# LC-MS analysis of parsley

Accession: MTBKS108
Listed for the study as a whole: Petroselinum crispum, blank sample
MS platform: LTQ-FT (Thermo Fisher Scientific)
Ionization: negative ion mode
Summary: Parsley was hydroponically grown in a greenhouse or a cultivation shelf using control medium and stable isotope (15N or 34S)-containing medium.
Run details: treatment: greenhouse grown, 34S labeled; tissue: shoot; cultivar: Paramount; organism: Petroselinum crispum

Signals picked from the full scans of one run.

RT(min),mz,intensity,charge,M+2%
44.68,777.3194,2.2e4,1,-
44.68,395.1929,2.0e4,-,-
44.68,619.2251,1.8e4,-,-
44.68,581.6061,1.7e4,-,-
44.72,781.2204,2.8e4,1,-
44.72,725.2682,2.6e4,1,-
44.72,577.2875,1.9e4,1,-
44.76,945.4191,5.6e4,1,-
44.76,547.1677,3.6e4,-,-
44.76,803.3351,3.4e4,1,-
44.76,1063.2590,2.9e4,1,27
44.76,511.2404,2.7e4,-,-
44.76,572.2358,2.1e4,1,-
44.76,839.2988,1.9e4,1,-
44.76,501.1621,1.9e4,1,-
44.80,771.1992,6.8e4,1,-
44.80,709.2730,5.7e4,1,7
44.80,725.1940,5.2e4,1,-
44.80,547.2042,3.9e4,1,-
44.80,471.1514,2.7e4,1,-
44.80,787.3611,2.0e4,1,-
44.84,1019.4560,8.6e4,1,12
44.84,651.2678,4.4e4,1,-
44.84,463.0889,2.7e4,1,-
44.84,663.2876,2.4e4,1,-
44.84,923.2474,2.3e4,1,-
44.84,609.2198,2.2e4,1,-
44.87,441.2346,1.1e5,1,-
44.87,419.1929,3.6e4,-,-
44.87,651.1574,2.9e4,1,-
44.87,783.3663,2.9e4,1,-
44.91,383.1353,1.0e5,1,-
44.91,835.3612,5.3e4,1,-
44.91,587.1990,5.1e4,1,-
44.91,1093.3634,3.4e4,1,-
44.91,877.2992,3.1e4,1,-
44.91,855.3879,2.8e4,1,-
44.91,549.2198,2.7e4,1,-
44.91,631.1889,1.9e4,1,-
44.91,1351.3659,1.7e4,1,-
44.95,631.2251,6.9e4,1,-
44.95,417.1772,6.0e4,1,-
44.95,841.4084,3.3e4,1,-
44.95,738.1879,2.9e4,1,-
44.95,587.2354,2.4e4,1,-
44.95,429.1771,2.1e4,-,-
44.95,475.1828,1.9e4,-,-
44.95,481.2298,1.9e4,1,-
44.95,675.1614,1.8e4,-,-
44.98,1203.3783,3.7e4,1,29
44.98,369.1196,2.5e4,-,-
44.98,729.3917,2.4e4,1,-
45.02,680.1460,9.4e4,1,-
45.02,943.4033,5.9e4,1,-
45.02,623.1412,5.1e4,1,-
45.02,881.4034,3.2e4,1,-
45.02,581.5829,2.1e4,-,-
45.05,559.1676,7.9e4,1,-
45.05,463.2191,7.7e4,1,-
45.05,683.1832,4.8e4,1,-
45.05,678.1503,4.8e4,1,-
45.05,727.3036,4.2e4,1,-
45.05,963.3720,4.2e4,1,-
45.05,477.1984,2.8e4,1,-
45.08,1179.4367,3.0e4,1,20
45.08,597.3134,2.4e4,1,-
45.08,881.3668,2.2e4,1,-
45.08,549.2439,1.8e4,-,-
45.08,917.3675,1.8e4,1,-
45.08,581.5644,1.8e4,-,-
45.11,967.4396,1.0e5,1,11
45.11,687.2144,7.8e4,1,-
45.11,891.4239,5.0e4,1,15
45.11,1053.5139,4.3e4,1,19
45.11,465.2712,4.0e4,1,-
45.11,539.2272,2.8e4,1,36
45.11,1107.4149,2.2e4,1,-
45.11,865.4085,2.0e4,1,-
45.11,1013.4819,1.8e4,1,-
45.11,613.1781,1.8e4,1,-
45.14,566.2460,4.8e4,1,-
45.14,935.4136,4.2e4,1,11
45.14,698.3688,3.5e4,-,-
45.14,917.4040,2.0e4,1,-
45.14,531.1727,2.0e4,-,-
45.14,371.2080,1.9e4,-,-
45.18,589.2507,6.5e4,1,-
45.18,919.4194,5.1e4,1,-
45.18,603.1937,4.2e4,1,-
45.18,1315.4528,2.1e4,1,-
45.18,1007.4340,1.9e4,1,-
45.21,767.2047,4.7e4,-,-
45.21,769.3869,3.0e4,1,-
45.21,991.4408,1.9e4,1,-
45.21,557.1517,1.8e4,-,-
45.25,589.2902,6.2e4,1,-
45.25,665.3428,5.9e4,1,-
45.25,747.2727,2.2e4,1,-
45.25,975.4662,2.1e4,1,-
45.25,521.2036,1.8e4,-,-
